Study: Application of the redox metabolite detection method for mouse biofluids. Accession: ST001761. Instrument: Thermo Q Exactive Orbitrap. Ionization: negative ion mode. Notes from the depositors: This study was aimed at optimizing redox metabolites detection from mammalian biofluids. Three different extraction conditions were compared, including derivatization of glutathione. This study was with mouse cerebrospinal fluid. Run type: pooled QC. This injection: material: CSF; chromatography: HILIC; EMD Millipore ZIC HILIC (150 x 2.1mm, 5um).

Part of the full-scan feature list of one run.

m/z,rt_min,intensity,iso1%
172.971,17.82,1.3e5,-
80.966,17.82,1.2e5,-
162.961,17.82,1.1e5,-
196.986,17.82,9.0e4,-
100.986,17.84,1.7e5,-
117.020,17.84,1.4e5,-
87.046,17.84,1.2e5,-
185.113,17.84,1.1e5,-
110.025,17.84,1.1e5,-
88.989,17.84,3.9e4,-
94.993,17.87,3.0e5,-
128.036,17.87,1.8e5,-
129.020,17.87,1.7e5,-
105.020,17.87,1.3e5,-
101.025,17.87,9.3e4,-
88.004,17.87,7.9e4,-
135.972,17.89,3.5e5,-
100.986,17.94,1.7e5,-
115.041,17.94,1.0e5,-
143.109,17.97,5.8e5,-
157.124,17.97,5.1e5,-
90.972,17.97,1.8e5,-
154.961,17.97,9.4e4,-
80.966,17.99,1.2e5,-
223.030,18.02,6.8e4,-
162.961,18.04,9.9e4,-
88.005,18.04,8.1e4,-
116.929,18.04,7.1e4,-
143.109,18.07,5.7e5,-
157.125,18.07,5.4e5,-
121.031,18.07,3.0e5,-
76.971,18.07,1.4e5,-
101.061,18.07,1.4e5,-
117.020,18.07,1.3e5,-
115.041,18.07,1.0e5,-
120.973,18.07,9.2e4,-
155.109,18.07,4.3e4,-
94.994,18.09,3.4e5,-
115.078,18.09,3.1e5,-
165.042,18.09,2.5e5,-
89.025,18.09,2.4e5,-
128.998,18.09,1.3e5,-
168.083,18.09,8.7e4,-
85.030,18.09,5.3e4,-
90.973,18.17,1.7e5,-
156.945,18.17,1.3e5,-
128.998,18.17,1.2e5,-
169.088,18.17,4.0e4,-
96.979,18.20,5.9e4,-
239.061,18.25,7.2e4,-
129.021,18.27,1.3e5,-
165.042,18.30,2.6e5,-
122.968,18.30,9.9e4,-
94.994,18.35,3.1e5,-
135.031,18.37,3.3e5,-
89.025,18.37,2.4e5,-
100.986,18.37,2.0e5,-
101.062,18.37,1.4e5,-
80.966,18.37,1.2e5,-
156.944,18.40,1.5e5,-
110.026,18.40,9.8e4,-
135.031,18.45,3.1e5,-
121.030,18.45,2.8e5,-
128.036,18.45,2.1e5,-
128.998,18.45,1.2e5,-
115.077,18.47,2.7e5,-
89.025,18.47,2.2e5,-
117.020,18.47,1.3e5,-
306.987,18.49,7.3e4,14
416.950,18.49,4.4e4,-
426.940,18.49,3.9e4,-
157.124,18.52,5.6e5,-
94.994,18.52,3.4e5,-
135.972,18.52,3.0e5,-
172.959,18.52,2.9e5,-
100.986,18.52,2.1e5,-
293.178,18.52,1.0e5,-
123.903,18.52,4.8e4,-
114.937,18.52,3.9e4,-
134.048,18.55,5.1e4,-
171.140,18.60,2.6e5,-
121.030,18.60,2.5e5,-
89.025,18.60,2.2e5,-
228.934,18.60,1.8e5,-
87.046,18.60,1.1e5,-
354.881,18.60,5.1e4,-
237.126,18.62,8.2e4,-
334.898,18.62,5.2e4,-
115.077,18.70,3.1e5,-
121.030,18.70,3.0e5,-
89.026,18.70,2.7e5,-
129.093,18.70,1.4e5,-
101.061,18.70,1.3e5,-
115.041,18.70,1.1e5,-
110.025,18.70,1.1e5,-
133.088,18.70,7.3e4,-
94.994,18.72,3.4e5,-
135.030,18.72,3.2e5,-
222.916,18.72,1.3e5,-
129.020,18.72,1.2e5,-
154.961,18.72,8.9e4,-
111.010,18.72,8.5e4,-
99.009,18.72,6.9e4,-
96.978,18.75,4.9e4,-
199.171,18.77,2.1e5,-
197.987,18.77,1.9e5,-
117.020,18.77,1.3e5,-
172.971,18.77,1.1e5,-
101.025,18.77,8.9e4,-
87.009,18.77,6.5e4,-
118.042,18.77,6.4e4,-
115.004,18.77,6.1e4,-
276.902,18.77,3.7e4,-
90.972,18.80,1.5e5,-
194.954,18.82,8.5e4,-
294.913,18.85,5.7e4,-
244.907,18.85,4.1e4,-
100.986,18.90,2.5e5,-
262.909,18.90,7.2e4,-
128.035,18.92,1.9e5,-
122.968,18.92,1.4e5,-
87.046,18.92,1.2e5,-
376.863,18.92,5.4e4,-
246.931,18.95,6.3e4,-
316.895,18.97,4.1e4,-
328.880,18.97,7.7e4,-
96.978,18.97,5.9e4,-
234.946,19.00,4.4e4,-
100.986,19.03,5.0e5,-
94.993,19.03,3.4e5,-
140.979,19.03,2.1e5,-
129.020,19.03,1.2e5,-
122.968,19.05,2.6e5,-
89.025,19.05,2.3e5,-
135.971,19.05,2.3e5,-
156.944,19.08,8.5e4,-
434.845,19.08,4.6e4,-
394.852,19.10,5.1e4,-
143.108,19.10,5.3e5,-
94.993,19.10,3.1e5,-
128.998,19.10,1.4e5,-
76.970,19.10,1.3e5,-
101.061,19.10,1.3e5,-
355.880,19.10,4.0e4,-
306.925,19.12,6.3e4,-
135.030,19.13,3.0e5,-
128.036,19.13,1.7e5,-
120.973,19.13,1.3e5,-
311.892,19.13,7.0e4,-
397.862,19.13,6.8e4,-
364.875,19.13,6.7e4,24
291.896,19.13,6.1e4,-
356.887,19.15,4.2e4,-
122.968,19.15,6.1e5,-
117.020,19.15,1.4e5,-
105.020,19.15,1.1e5,-
93.035,19.15,9.3e4,-
344.879,19.15,8.1e4,-
95.981,19.15,8.0e4,-
478.861,19.15,4.1e4,-
140.978,19.18,6.2e5,-
144.976,19.18,1.6e5,-
166.958,19.18,1.3e5,-
176.029,19.18,8.0e4,-
417.857,19.18,5.5e4,-
556.809,19.18,4.7e4,-
523.822,19.18,3.9e4,-
609.794,19.20,4.3e4,-
184.968,19.20,3.5e5,-
94.994,19.20,2.9e5,-
96.989,19.20,7.7e4,-
386.884,19.20,4.7e4,-
576.806,19.20,3.8e4,-
89.025,19.23,2.6e5,-
80.012,19.23,7.8e4,-
143.072,19.23,6.9e4,-
450.845,19.23,4.9e4,-
228.946,19.23,4.2e4,-
88.005,19.25,9.2e4,-
439.867,19.25,5.2e4,-
143.109,19.28,5.5e5,-
199.172,19.28,2.3e5,-
100.983,19.28,2.1e5,-
400.857,19.28,1.8e5,-
165.021,19.28,1.8e5,-
206.947,19.28,1.7e5,-
334.888,19.28,1.7e5,-
228.944,19.28,1.6e5,-
228.925,19.28,1.0e5,-
294.898,19.28,9.3e4,-
347.879,19.28,6.9e4,-
367.874,19.28,6.1e4,-
312.907,19.28,5.9e4,-
400.847,19.28,5.5e4,-
294.922,19.28,4.7e4,-
100.989,19.30,5.0e5,-
144.977,19.30,3.6e5,-
165.043,19.30,2.3e5,-
147.031,19.30,1.1e5,-
100.992,19.30,7.3e4,-
166.959,19.35,5.5e5,-
115.077,19.35,3.2e5,-
877.721,19.35,2.3e5,-
80.966,19.35,1.0e5,-
228.921,19.35,7.9e4,-
789.750,19.35,4.0e4,-
91.023,19.38,6.9e5,-
157.125,19.38,5.8e5,-
115.041,19.38,1.1e5,-
156.945,19.38,1.1e5,-
140.985,19.38,6.9e4,-
896.051,19.38,4.3e4,-
228.925,19.40,1.2e5,-
400.851,19.40,4.2e4,-
100.992,19.40,2.1e5,-
100.981,19.40,1.8e5,-
838.071,19.40,1.4e5,-
122.961,19.40,1.3e5,-
140.988,19.40,1.2e5,-
228.916,19.40,1.2e5,-
162.951,19.40,1.1e5,-
188.928,19.40,1.0e5,-
140.971,19.40,1.0e5,-
100.994,19.40,5.2e4,-
100.977,19.40,4.6e4,-
228.960,19.40,4.2e4,-
400.830,19.40,4.2e4,-
105.020,19.43,1.1e5,-
101.025,19.43,8.7e4,-
134.987,19.43,6.9e4,-
115.078,19.45,3.0e5,-
895.382,19.45,1.4e5,-
838.738,19.45,4.3e4,-
845.738,19.45,4.1e4,-
143.109,19.48,5.3e5,-
791.752,19.48,2.7e5,13
110.026,19.48,9.7e4,-
99.010,19.48,6.3e4,-
825.240,19.48,6.3e4,-
739.770,19.48,4.1e4,-
144.977,19.50,5.2e5,-
96.989,19.50,4.2e5,-
171.141,19.50,2.5e5,-
89.025,19.50,2.1e5,-
860.061,19.50,2.1e5,-
228.943,19.50,2.0e5,-
950.702,19.50,1.7e5,-
129.093,19.50,1.3e5,-
128.998,19.50,1.2e5,-
228.922,19.50,1.1e5,-
162.955,19.50,1.1e5,-
122.965,19.50,1.0e5,-
200.959,19.50,8.7e4,-
283.266,19.50,7.7e4,-
666.289,19.50,7.5e4,-
141.983,19.50,6.2e4,-
228.915,19.50,6.0e4,-
228.910,19.50,6.0e4,-
294.921,19.50,5.7e4,-
228.950,19.50,5.5e4,-
142.984,19.50,5.4e4,-
82.976,19.50,5.1e4,-
334.879,19.50,5.0e4,-
240.952,19.50,3.8e4,-
94.994,19.53,2.2e5,-
76.971,19.53,1.4e5,-
235.172,19.53,8.3e4,-
966.027,19.53,8.3e4,-
719.273,19.53,7.7e4,-
228.946,19.53,7.0e4,-
825.405,19.53,6.0e4,-
686.788,19.53,5.9e4,-
845.238,19.53,5.4e4,-
134.975,19.53,4.2e4,-
878.722,19.53,4.1e4,-
237.935,19.53,4.1e4,-
983.687,19.55,8.9e4,-
228.922,19.55,6.8e4,-
213.188,19.55,4.7e4,-
931.037,19.55,3.9e4,-
696.782,19.57,5.1e4,-
897.718,19.58,2.2e5,-
908.715,19.58,1.6e5,-
401.374,19.58,1.1e5,-
95.981,19.58,9.4e4,-
293.923,19.58,8.2e4,-
154.949,19.58,7.5e4,-
164.966,19.58,7.3e4,-
372.898,19.58,5.4e4,-
874.061,19.58,5.0e4,-
909.048,19.58,4.1e4,-
291.898,19.58,4.0e4,-
246.932,19.58,3.7e4,-
335.904,19.60,1.5e5,-
171.962,19.60,1.2e5,-
253.930,19.60,1.0e5,-
187.958,19.60,1.0e5,-
190.946,19.60,9.2e4,-
343.901,19.60,5.2e4,-
453.855,19.63,1.4e5,-
758.766,19.63,9.1e4,-
359.896,19.63,6.3e4,-
860.396,19.63,6.3e4,-
718.771,19.65,5.5e5,-
96.989,19.65,4.3e5,-
162.957,19.65,4.1e5,-
738.768,19.65,3.3e5,-
771.756,19.65,3.2e5,-
789.416,19.65,1.6e5,-
579.818,19.65,1.2e5,15
277.928,19.65,1.0e5,-
185.113,19.65,1.0e5,-
151.041,19.65,8.4e4,-
484.856,19.65,8.0e4,-
334.918,19.65,7.5e4,-
202.955,19.65,6.8e4,-
970.698,19.65,6.5e4,-
838.405,19.65,5.9e4,-
979.358,19.65,5.8e4,-
873.727,19.65,5.5e4,-
898.219,19.65,4.8e4,127
399.889,19.65,4.2e4,-
146.026,19.65,4.0e4,-
632.801,19.67,3.7e5,12
144.977,19.68,6.2e5,-
546.830,19.68,5.8e5,8
143.109,19.68,5.4e5,-
930.703,19.68,4.9e5,11
665.787,19.68,4.1e5,11
228.941,19.68,3.8e5,-
685.786,19.68,3.5e5,-
228.923,19.68,3.4e5,-
559.821,19.68,2.9e5,-
844.736,19.68,2.7e5,-
94.994,19.68,2.4e5,-
80.013,19.68,2.4e5,-
89.025,19.68,2.1e5,-
272.925,19.68,2.1e5,-
128.037,19.68,1.8e5,-
873.392,19.68,1.5e5,-
348.391,19.68,1.5e5,61
80.966,19.68,1.3e5,-
368.388,19.68,1.1e5,-
944.037,19.68,1.0e5,-
93.036,19.68,9.8e4,-
314.904,19.68,8.9e4,-
266.932,19.68,8.5e4,-
633.303,19.68,7.4e4,57
232.927,19.68,7.2e4,-
140.967,19.68,7.1e4,-
683.450,19.68,6.5e4,-
480.858,19.68,5.3e4,-
82.976,19.68,5.1e4,-
931.205,19.68,4.4e4,125
336.904,19.70,7.6e4,-
270.945,19.70,3.9e4,-
172.960,19.70,1.7e5,-
825.740,19.70,9.3e4,-
686.287,19.70,6.0e4,-
190.957,19.70,5.6e4,-
145.985,19.70,5.3e4,-
228.922,19.70,5.0e4,-
115.078,19.73,3.1e5,-
246.945,19.73,1.3e5,-
402.877,19.73,7.6e4,-
102.991,19.73,7.5e4,-
613.308,19.73,7.5e4,-
204.973,19.73,7.3e4,-
368.889,19.73,6.6e4,-
739.270,19.73,6.5e4,-
944.371,19.73,5.4e4,-
410.965,19.73,5.1e4,-
256.930,19.73,4.9e4,-
100.989,19.75,4.3e5,-
767.426,19.75,1.2e5,-
732.103,19.75,1.1e5,-
772.258,19.75,7.2e4,65
82.976,19.75,4.2e4,-
89.026,19.78,2.5e5,-
129.093,19.78,1.4e5,-
228.947,19.78,1.3e5,-
652.798,19.78,1.3e5,13
754.096,19.78,1.1e5,-
162.956,19.78,1.1e5,-
228.926,19.78,9.9e4,-
613.808,19.78,9.9e4,-
526.834,19.78,7.1e4,-
864.732,19.78,6.9e4,-
74.991,19.78,6.9e4,-
792.254,19.78,6.6e4,-
100.003,19.78,6.0e4,-
294.926,19.78,5.4e4,-
228.951,19.78,5.0e4,-
334.922,19.78,4.8e4,-
400.900,19.78,4.3e4,-
135.032,19.80,2.4e5,-
802.747,19.80,1.5e5,-
172.960,19.80,1.4e5,-
171.104,19.80,1.1e5,-
719.776,19.80,6.7e4,-
